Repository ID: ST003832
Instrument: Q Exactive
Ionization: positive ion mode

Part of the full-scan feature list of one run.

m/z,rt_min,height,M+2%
332.061,11.13,4.8e4,-
307.077,11.13,4.5e4,-
193.134,11.13,4.0e4,-
192.050,11.15,3.3e5,-
137.065,11.15,2.4e5,-
906.098,11.15,1.7e5,-
906.007,11.15,1.6e5,-
912.005,11.15,1.0e5,-
293.050,11.15,9.0e4,-
454.997,11.15,7.8e4,-
870.307,11.15,7.6e4,-
783.472,11.15,7.3e4,-
184.006,11.15,7.3e4,-
146.045,11.15,6.8e4,-
382.097,11.15,6.7e4,-
683.070,11.15,5.6e4,-
212.084,11.15,5.5e4,-
426.090,11.15,5.4e4,-
240.142,11.15,4.5e4,-
349.087,11.15,4.1e4,-
141.018,11.15,4.0e4,-
348.070,11.17,4.5e5,39
174.040,11.17,3.7e5,-
225.072,11.17,2.9e5,-
190.035,11.17,2.4e5,-
830.339,11.17,2.1e5,-
200.040,11.17,1.6e5,-
241.067,11.17,1.5e5,-
165.051,11.17,1.5e5,-
708.366,11.17,1.3e5,-
97.029,11.17,1.2e5,-
163.071,11.17,1.1e5,-
439.020,11.17,9.5e4,-
137.059,11.17,7.9e4,-
144.029,11.17,7.9e4,-
97.027,11.17,7.8e4,-
310.076,11.17,7.1e4,-
711.934,11.17,5.6e4,-
128.034,11.17,5.5e4,-
270.083,11.17,5.2e4,-
216.018,11.17,4.9e4,-
367.035,11.17,4.9e4,-
272.037,11.17,4.8e4,-
143.082,11.17,4.3e4,-
284.294,11.17,4.3e4,-
276.071,11.17,4.1e4,-
336.056,11.17,4.0e4,-
147.029,11.17,3.9e4,-
288.071,11.20,4.0e5,-
830.423,11.20,3.6e5,-
620.071,11.20,2.2e5,-
620.197,11.20,1.8e5,-
266.088,11.20,1.7e5,-
619.946,11.20,1.7e5,-
708.509,11.20,1.6e5,-
708.652,11.20,1.6e5,-
905.825,11.20,1.5e5,-
231.061,11.20,1.4e5,-
567.061,11.20,1.2e5,-
619.821,11.20,1.2e5,-
191.019,11.20,1.2e5,-
766.929,11.20,1.1e5,-
277.066,11.20,9.5e4,-
708.079,11.20,9.1e4,-
279.071,11.20,8.5e4,-
256.263,11.20,6.9e4,-
184.138,11.20,5.8e4,-
826.091,11.20,5.3e4,-
366.066,11.20,4.7e4,-
367.099,11.20,4.6e4,-
129.018,11.20,4.5e4,-
191.066,11.22,3.7e5,-
333.045,11.22,2.6e5,-
766.773,11.22,1.7e5,-
323.060,11.22,1.6e5,-
712.005,11.22,7.5e4,-
212.105,11.22,5.5e4,-
351.103,11.22,4.9e4,-
176.038,11.22,4.8e4,-
322.077,11.22,4.8e4,-
485.132,11.22,4.1e4,-
334.076,11.25,3.4e5,-
369.100,11.25,2.7e5,-
305.050,11.25,2.3e5,-
708.223,11.25,1.1e5,-
398.070,11.25,7.2e4,-
426.991,11.25,6.2e4,-
320.097,11.25,5.3e4,-
366.096,11.27,3.3e5,-
303.047,11.27,1.7e5,-
261.060,11.27,1.5e5,-
892.289,11.27,6.2e4,-
832.257,11.27,6.1e4,-
708.795,11.27,6.0e4,-
361.016,11.27,5.2e4,-
830.590,11.30,3.0e5,-
345.042,11.30,2.8e5,-
441.066,11.30,2.7e5,-
589.044,11.30,2.2e5,-
905.916,11.30,1.8e5,-
484.129,11.30,1.5e5,-
333.093,11.30,1.1e5,-
832.090,11.30,1.1e5,-
172.116,11.30,9.7e4,-
381.082,11.30,9.5e4,-
301.077,11.30,9.0e4,-
351.066,11.30,8.5e4,-
296.097,11.30,8.3e4,-
247.093,11.30,8.3e4,-
768.160,11.30,7.3e4,-
349.124,11.30,5.5e4,-
832.174,11.30,5.4e4,-
212.084,11.30,5.0e4,-
356.058,11.30,4.5e4,-
382.078,11.32,3.7e5,-
239.139,11.32,3.0e5,-
292.118,11.32,1.5e5,-
364.065,11.32,1.4e5,-
621.067,11.32,1.1e5,-
907.461,11.32,1.0e5,-
458.022,11.32,8.6e4,-
289.114,11.32,8.0e4,-
994.307,11.32,7.8e4,-
100.112,11.32,7.7e4,-
907.553,11.32,7.4e4,-
301.052,11.32,7.2e4,-
426.068,11.32,7.0e4,-
538.083,11.32,6.3e4,-
996.405,11.32,5.6e4,-
745.991,11.32,4.7e4,-
826.426,11.32,4.4e4,-
334.048,11.32,4.2e4,-
529.988,11.35,2.1e5,-
476.033,11.35,8.3e4,-
243.026,11.35,6.6e4,-
89.034,11.35,5.1e4,-
170.118,11.35,4.1e4,-
993.906,11.37,2.0e5,-
744.082,11.37,1.9e5,-
116.034,11.37,1.3e5,-
831.923,11.37,1.0e5,-
766.621,11.37,6.4e4,-
515.111,11.37,4.1e4,-
828.422,11.40,4.5e5,-
215.006,11.40,1.5e5,-
353.093,11.40,1.5e5,-
131.045,11.40,1.1e5,-
993.104,11.40,1.1e5,-
74.023,11.40,9.7e4,-
706.015,11.40,8.9e4,-
619.695,11.40,8.2e4,-
178.048,11.40,4.6e4,-
78.896,11.40,4.2e4,-
649.176,11.40,4.2e4,-
480.989,11.40,4.1e4,-
319.113,11.42,4.8e5,-
828.589,11.42,3.1e5,-
88.039,11.42,3.0e5,-
434.105,11.42,2.6e5,-
431.102,11.42,2.0e5,-
484.276,11.42,1.8e5,-
828.923,11.42,7.9e4,-
172.060,11.42,7.2e4,-
829.090,11.42,5.9e4,-
156.028,11.42,5.5e4,-
429.037,11.42,5.2e4,-
212.105,11.42,4.5e4,-
113.071,11.42,4.0e4,-
709.646,11.45,4.0e5,-
469.000,11.45,7.5e4,-
710.935,11.45,5.5e4,-
766.930,11.45,5.4e4,-
444.067,11.45,5.1e4,-
245.076,11.45,4.5e4,-
157.061,11.45,4.2e4,-
462.978,11.45,4.1e4,-
993.305,11.47,2.3e5,-
827.754,11.47,1.9e5,-
360.113,11.47,1.3e5,-
994.107,11.47,1.2e5,-
449.077,11.47,8.3e4,-
307.065,11.47,6.2e4,-
387.033,11.47,6.2e4,-
993.505,11.50,3.0e5,-
621.192,11.50,2.1e5,-
203.150,11.50,1.9e5,-
365.068,11.50,1.3e5,-
249.071,11.50,1.2e5,-
158.045,11.50,9.6e4,-
710.791,11.50,9.6e4,-
262.139,11.50,5.6e4,-
362.119,11.50,4.7e4,-
258.060,11.50,4.4e4,-
78.912,11.50,4.0e4,-
631.169,11.52,3.2e5,-
993.706,11.52,3.1e5,-
621.443,11.52,2.9e5,-
287.087,11.52,2.0e5,-
404.025,11.52,1.4e5,-
205.082,11.52,9.9e4,-
424.155,11.52,5.3e4,-
284.053,11.52,5.1e4,-
241.082,11.52,4.1e4,-
363.150,11.55,4.7e5,-
621.317,11.55,3.5e5,-
350.155,11.55,2.4e5,-
621.568,11.55,2.3e5,-
452.151,11.55,9.7e4,-
290.145,11.55,7.5e4,-
187.000,11.55,7.2e4,-
408.160,11.55,6.8e4,-
269.076,11.55,5.0e4,-
248.983,11.55,4.5e4,-
212.106,11.55,4.3e4,-
826.591,11.55,4.2e4,-
237.196,11.55,4.2e4,-
710.506,11.57,3.2e5,-
621.693,11.57,1.9e5,-
710.649,11.57,1.7e5,-
623.442,11.57,1.1e5,-
263.087,11.57,1.1e5,-
78.881,11.57,5.3e4,-
713.078,11.57,5.0e4,-
247.988,11.57,4.9e4,-
78.896,11.57,4.9e4,-
208.982,11.57,4.8e4,-
711.931,11.60,1.1e5,-
621.819,11.60,1.0e5,-
621.944,11.60,5.6e4,-
462.992,11.65,2.1e5,-
446.022,11.65,1.3e5,-
996.704,11.65,1.2e5,-
447.018,11.67,4.6e5,-
996.905,11.67,1.2e5,-
388.087,11.67,4.7e4,-
647.042,11.67,4.0e4,-
252.993,11.70,4.0e5,-
712.504,11.70,3.4e5,-
330.029,11.70,1.5e5,-
746.097,11.70,1.5e5,-
482.997,11.70,1.2e5,-
768.081,11.70,6.6e4,-
291.082,11.70,6.2e4,-
268.967,11.70,6.1e4,-
196.982,11.70,6.0e4,-
334.984,11.70,5.2e4,-
996.304,11.70,5.1e4,-
408.006,11.70,4.9e4,-
336.077,11.70,4.9e4,-
461.015,11.70,4.5e4,-
181.008,11.72,4.0e5,-
712.361,11.72,3.8e5,-
712.218,11.72,3.7e5,-
712.075,11.72,2.6e5,-
338.071,11.72,2.3e5,-
712.648,11.72,2.1e5,-
645.130,11.72,1.0e5,-
623.317,11.72,1.0e5,-
623.567,11.72,9.7e4,-
623.191,11.72,8.7e4,-
355.027,11.72,6.2e4,-
461.995,11.72,5.8e4,-
163.079,11.72,5.5e4,-
313.064,11.72,5.4e4,-
230.027,11.72,5.3e4,-
211.038,11.72,4.7e4,-
362.062,11.75,2.6e5,-
343.084,11.75,2.1e5,-
322.070,11.75,1.0e5,-
311.112,11.75,9.0e4,-
295.050,11.75,7.4e4,-
997.106,11.75,7.3e4,-
351.066,11.75,7.2e4,-
389.081,11.75,4.5e4,-
234.077,11.77,1.9e5,-
245.027,11.77,6.0e4,-
215.066,11.77,5.2e4,-
308.108,11.80,7.9e4,-
712.934,11.80,7.2e4,-
467.996,11.80,6.5e4,-
184.082,11.80,4.3e4,-
551.169,11.80,4.2e4,-
306.093,11.80,4.2e4,-
238.038,11.82,1.4e5,-
373.037,11.82,7.8e4,-
905.915,11.82,4.7e4,-
831.423,11.85,7.0e4,-
250.051,11.85,5.2e4,-
766.775,11.85,4.3e4,-
172.024,11.85,4.0e4,-
657.123,11.88,1.2e5,-
766.852,11.88,4.6e4,-
831.255,11.90,1.1e5,-
258.110,11.90,1.0e5,-
613.199,11.90,9.4e4,-
996.504,11.90,7.0e4,-
185.038,11.90,5.2e4,-
89.107,11.90,4.0e4,-
830.922,11.93,2.6e5,-
830.756,11.93,2.3e5,-
146.165,11.93,1.6e5,-
641.149,11.93,1.1e5,-
623.066,11.93,5.3e4,-
906.006,11.93,5.0e4,-
829.090,11.93,4.7e4,-
351.055,11.93,4.5e4,-
669.078,11.95,2.4e5,62
231.043,11.95,1.4e5,-
651.114,11.95,1.3e5,19
618.162,11.95,1.2e5,-
712.791,11.95,9.9e4,-
590.089,11.95,7.8e4,-
70.570,11.95,5.7e4,-
824.246,11.95,5.6e4,-
164.103,11.95,5.2e4,-
930.221,11.95,5.2e4,-
845.166,11.95,4.5e4,-
190.050,11.95,4.2e4,-
221.113,11.95,4.0e4,-
129.139,11.95,3.9e4,-
831.088,11.98,1.5e5,-
368.082,11.98,1.5e5,-
613.106,11.98,1.2e5,-
484.116,11.98,1.2e5,-
613.116,11.98,1.1e5,-
310.086,11.98,9.8e4,-
298.187,11.98,6.3e4,-
691.135,11.98,4.3e4,-
906.190,11.98,4.0e4,-
195.025,12.00,1.6e5,-
259.092,12.00,1.1e5,-
236.051,12.00,1.0e5,-
454.096,12.00,7.8e4,-
324.085,12.00,7.1e4,-
308.081,12.00,5.3e4,-
157.170,12.00,4.3e4,-
375.223,12.00,4.1e4,-
556.137,12.05,1.9e5,11
117.113,12.05,6.8e4,-
207.109,12.05,4.9e4,-
464.096,12.08,1.7e5,-
340.028,12.08,9.2e4,-
278.087,12.08,8.9e4,-
612.126,12.08,7.2e4,-
322.069,12.08,5.0e4,-
245.076,12.10,2.0e5,-
249.071,12.13,2.6e5,-
270.148,12.13,2.2e5,-
410.073,12.13,9.5e4,-
427.087,12.13,6.7e4,-
428.083,12.16,2.6e5,-
564.998,12.16,1.3e5,18
97.027,12.16,9.7e4,-
367.093,12.16,9.4e4,-
175.181,12.16,7.5e4,-
284.098,12.16,6.7e4,-
524.955,12.16,5.5e4,-
259.021,12.16,5.5e4,-
304.066,12.16,4.0e4,-
523.972,12.18,4.6e5,13
97.029,12.18,1.1e5,-
569.953,12.18,9.7e4,-
985.969,12.18,6.1e4,-
312.092,12.18,5.0e4,-
968.944,12.18,4.8e4,-
506.959,12.21,3.3e5,-
444.031,12.21,2.1e5,-
338.064,12.21,2.0e5,-
990.915,12.21,1.4e5,27
201.039,12.21,1.3e5,-
621.938,12.21,7.1e4,-
528.926,12.21,6.6e4,-
563.948,12.21,6.2e4,-
711.124,12.21,5.7e4,-
194.016,12.21,5.4e4,-
320.054,12.21,5.2e4,-
522.933,12.21,4.4e4,-
212.106,12.21,4.1e4,-
416.985,12.23,2.4e5,-
323.058,12.23,1.4e5,-
274.055,12.23,1.3e5,-
215.081,12.23,1.2e5,-
528.942,12.23,9.2e4,-
417.969,12.23,6.2e4,-
561.968,12.23,5.9e4,-
604.922,12.23,4.9e4,-
363.051,12.23,4.6e4,-
189.160,12.26,1.9e5,-
243.026,12.26,7.3e4,-
142.939,12.28,4.5e4,-
384.077,12.31,1.7e5,-
292.982,12.31,6.5e4,-
479.982,12.31,5.4e4,-
310.008,12.33,1.0e5,-
698.970,12.33,9.4e4,-
210.061,12.33,5.6e4,-
322.992,12.33,4.6e4,-
526.014,12.33,3.9e4,-
297.056,12.36,2.9e5,14
341.003,12.36,1.4e5,-
